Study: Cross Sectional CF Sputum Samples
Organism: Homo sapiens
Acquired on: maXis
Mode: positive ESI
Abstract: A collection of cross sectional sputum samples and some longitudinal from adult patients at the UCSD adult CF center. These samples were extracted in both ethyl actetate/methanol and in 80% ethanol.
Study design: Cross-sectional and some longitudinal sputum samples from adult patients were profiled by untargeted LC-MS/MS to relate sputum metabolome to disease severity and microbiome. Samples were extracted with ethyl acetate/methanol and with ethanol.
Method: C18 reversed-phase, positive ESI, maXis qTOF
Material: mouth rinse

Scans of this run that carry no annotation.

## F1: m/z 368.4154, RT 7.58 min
368.4139 100
325.3243 8
324.3095 7
299.7952 4
291.1258 4
282.1360 8
272.1347 8
261.1399 9
250.0825 9
231.1145 6
230.1182 8
224.9421 4
202.1096 8
196.8502 6
184.8649 5
183.1873 8
176.0462 10
170.0804 8
127.0079 8
107.0752 11
99.0125 10
90.9401 10

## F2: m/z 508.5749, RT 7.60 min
508.5742 100
506.5634 4
506.5168 5
492.5475 6
468.1771 4
464.5107 3
464.3138 3
458.4765 4
413.0226 3
347.9137 3
346.7725 3
311.2974 3
306.0095 3
284.2751 8
283.2735 4
282.2755 3
272.1349 4
270.2995 4
256.2868 8
240.8167 4
240.2493 3
226.2024 3
224.9840 4
200.8426 3
186.8628 4
175.1244 3
132.9928 4
102.0550 4

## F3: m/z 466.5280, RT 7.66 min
466.5281 100
464.5088 10
464.4041 5
464.3098 8
429.2262 7
418.4300 6
408.1969 5
343.1284 4
295.1734 8
290.9159 5
277.1065 6
242.2598 6
226.1577 11
208.8670 5
206.1777 7
194.1013 8
184.8625 6
184.1927 5
140.0410 7
134.9769 7

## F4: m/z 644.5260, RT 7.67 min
644.5208 29
613.3068 35
610.5862 26
555.4647 29
450.3700 31
436.7590 31
389.1296 27
383.3006 36
380.8059 29
379.0661 26
363.2719 27
339.2800 29
313.8317 27
307.2002 32
283.2595 26
266.8155 27
264.2499 59
263.2392 36
262.2381 100
184.8641 41
167.0552 29
162.0284 25
158.9399 32
134.9723 34
129.0306 37
119.0514 41
109.0660 33
86.0264 35

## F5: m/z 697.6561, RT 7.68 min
643.5231 6
634.0423 5
627.5268 5
607.3735 6
567.2295 6
551.3311 8
527.2885 6
524.3755 6
467.2311 5
432.2542 5
383.3586 6
363.1466 6
362.3164 7
361.3648 6
361.3194 31
360.3134 100
360.1486 5
359.8506 6
328.9128 7
311.2832 6
310.2984 11
303.0985 5
296.8936 8
276.8615 6
260.9377 7
227.0044 5
216.9018 5
161.0503 9

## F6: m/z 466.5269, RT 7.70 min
466.5241 100
464.5064 11
429.3700 12
418.4011 8
378.2920 7
335.0052 8
331.9702 11
322.0037 12
285.9801 15
280.2492 10
273.1262 9
254.9318 11
249.9379 8
249.0179 8
233.9006 13
221.1210 12
214.2338 10
212.0047 18
200.9947 14
193.0030 9
170.0105 7
164.0822 11
163.1159 14
142.9834 18
134.9745 13
132.0566 13
130.0648 6
124.0472 11

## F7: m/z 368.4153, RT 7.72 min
368.4142 100
339.2136 5
324.3174 5
313.1624 5
312.8002 10
284.2704 10
272.1445 5
204.1043 4
187.9241 5
184.8595 7
182.8699 6
182.1339 12
163.0269 7
156.9536 7
150.9809 8
142.9738 10
124.0533 5

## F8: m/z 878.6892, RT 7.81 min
876.7665 16
876.6960 21
858.5968 11
811.5308 12
749.4913 12
605.5443 26
604.5500 14
603.5309 28
566.1931 11
547.7372 13
525.7786 11
492.3833 14
469.8000 11
424.8015 13
334.0089 11
327.9005 12
305.9677 15
303.9922 11
287.9832 12
277.9442 19
204.0562 12
185.9777 13
185.0521 18
184.0802 14
184.0497 100
163.1235 11
90.9497 13
86.0595 14
